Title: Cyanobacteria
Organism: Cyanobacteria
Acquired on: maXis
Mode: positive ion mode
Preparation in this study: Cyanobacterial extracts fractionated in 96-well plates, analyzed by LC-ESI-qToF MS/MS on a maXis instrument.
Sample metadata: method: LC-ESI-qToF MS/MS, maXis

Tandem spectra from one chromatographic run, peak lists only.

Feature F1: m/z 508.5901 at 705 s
peak_mz	rel. int.
181.118	38
226.951	95
227.956	38
228.233	62
235.127	40
239.837	38
254.286	49
256.262	100
257.263	41
258.278	41
283.164	37
306.228	59
312.329	38
362.263	41
362.294	38
371.161	91
392.349	37
405.329	61
437.241	41
438.246	65
441.301	56
442.300	38
462.513	37
469.337	100
505.437	53
506.415	59
506.549	38

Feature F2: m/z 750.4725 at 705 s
peak_mz	rel. int.
124.085	8
158.963	21
174.132	8
208.105	8
216.918	12
226.950	30
229.132	7
243.231	9
265.961	10
311.078	7
320.189	7
331.158	9
333.251	7
338.997	7
381.256	8
440.316	7
453.306	8
481.887	8
495.566	12
537.888	8
575.495	8
683.422	11
693.338	8
695.344	16
706.159	8
709.375	100
709.759	9
710.378	32
711.379	65
711.485	8
712.377	44
746.844	17
747.676	9
747.842	8
748.543	11
748.848	10

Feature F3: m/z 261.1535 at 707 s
peak_mz	rel. int.
177.125	36
190.982	40
219.105	100
221.972	39
246.180	34
259.087	38
259.111	44
259.149	34
259.277	45

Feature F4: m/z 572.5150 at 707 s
peak_mz	rel. int.
114.091	9
137.053	8
140.957	8
184.885	8
207.136	17
208.136	21
221.121	8
236.913	9
250.158	9
259.133	8
265.960	10
315.153	7
316.231	18
334.268	9
342.322	8
360.319	9
364.924	8
377.339	8
377.443	9
385.305	8
388.318	100
389.322	61
390.320	12
407.208	9
408.379	15
409.379	12
455.403	8
461.297	9
472.373	26
473.386	9
485.249	8
530.525	8
530.589	8
533.430	8
569.312	14
569.454	29

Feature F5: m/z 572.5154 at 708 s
peak_mz	rel. int.
137.055	4
207.135	27
208.138	7
226.951	6
235.126	3
334.270	2
360.328	2
388.318	100
389.322	24
390.325	6
391.329	3
408.384	14
409.389	9
410.388	2
411.322	2
439.145	3
472.375	14
473.377	4
474.382	4
530.537	3
569.312	10
569.457	6
570.056	4
570.311	2
570.383	5
570.454	3

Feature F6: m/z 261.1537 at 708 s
peak_mz	rel. int.
98.029	49
142.994	55
156.084	49
178.987	58
190.996	58
192.954	66
204.105	48
230.179	47
259.088	49
259.108	100
259.152	54

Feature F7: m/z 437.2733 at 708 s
peak_mz	rel. int.
109.103	51
114.091	74
155.111	56
158.959	54
165.015	56
185.890	66
186.892	80
211.122	53
226.957	51
242.208	53
242.251	74
242.285	60
252.876	61
297.251	66
299.172	63
300.775	73
300.977	70
301.068	57
320.869	56
321.223	53
360.365	51
371.164	100
434.267	61
435.189	59
435.228	66
435.342	49
435.438	64

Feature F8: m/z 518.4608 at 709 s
peak_mz	rel. int.
162.096	31
189.785	34
195.081	28
204.133	26
216.136	28
222.743	30
226.946	28
233.187	25
243.946	52
270.309	42
282.315	25
306.166	29
319.208	25
320.211	25
331.307	36
374.268	33
374.301	36
378.290	32
383.237	28
389.308	28
402.300	64
417.322	100
418.322	42
418.332	25
449.151	32
449.309	56
456.385	44
468.444	28
485.788	25
486.078	28
515.288	29
515.360	33
515.401	37
516.342	29
516.404	33
516.508	48

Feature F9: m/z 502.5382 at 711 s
peak_mz	rel. int.
158.965	26
160.966	23
223.121	20
226.906	28
226.948	100
227.017	28
227.956	31
228.955	37
232.984	17
252.876	20
262.872	19
307.962	18
320.866	14
332.263	72
333.262	34
339.336	20
348.206	18
360.286	16
362.926	18
364.936	19
410.778	20
411.121	17
433.201	23
437.238	18
437.315	28
444.390	28
459.270	20
461.364	18
468.802	18
488.046	18
497.279	22
499.420	23
500.295	18
500.520	20

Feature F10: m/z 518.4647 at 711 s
peak_mz	rel. int.
136.074	23
145.963	34
148.072	25
158.962	26
162.091	25
204.134	23
204.919	27
207.142	57
209.967	25
214.082	25
226.949	29
227.969	25
243.937	26
248.165	24
276.927	23
306.229	26
311.929	26
330.266	25
357.299	40
361.258	26
373.329	24
374.300	40
390.291	34
402.299	68
403.162	28
403.310	45
417.317	35
419.341	27
432.310	26
441.299	29
449.309	49
458.399	100
471.357	23
515.433	24
516.341	31
516.516	32

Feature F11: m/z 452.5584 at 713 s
peak_mz	rel. int.
228.080	59
229.275	86
243.912	64
256.302	100
301.145	69
317.897	68
327.212	64
365.150	83
383.055	80
408.343	64
409.343	63
411.359	85
441.826	81
449.261	64
449.303	59
449.385	63

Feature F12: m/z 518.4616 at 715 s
peak_mz	rel. int.
108.054	29
135.049	28
136.073	31
137.890	27
158.964	24
218.916	25
226.953	31
227.044	28
227.078	43
233.114	29
244.929	29
246.142	27
247.017	29
306.716	25
310.376	31
330.275	27
332.252	44
353.229	25
357.295	39
358.244	29
358.308	24
359.337	24
374.332	25
376.319	41
407.330	26
416.313	24
417.315	32
418.313	28
447.238	25
451.346	34
458.393	100
459.403	68
483.781	30
516.309	27
516.352	25
516.546	29
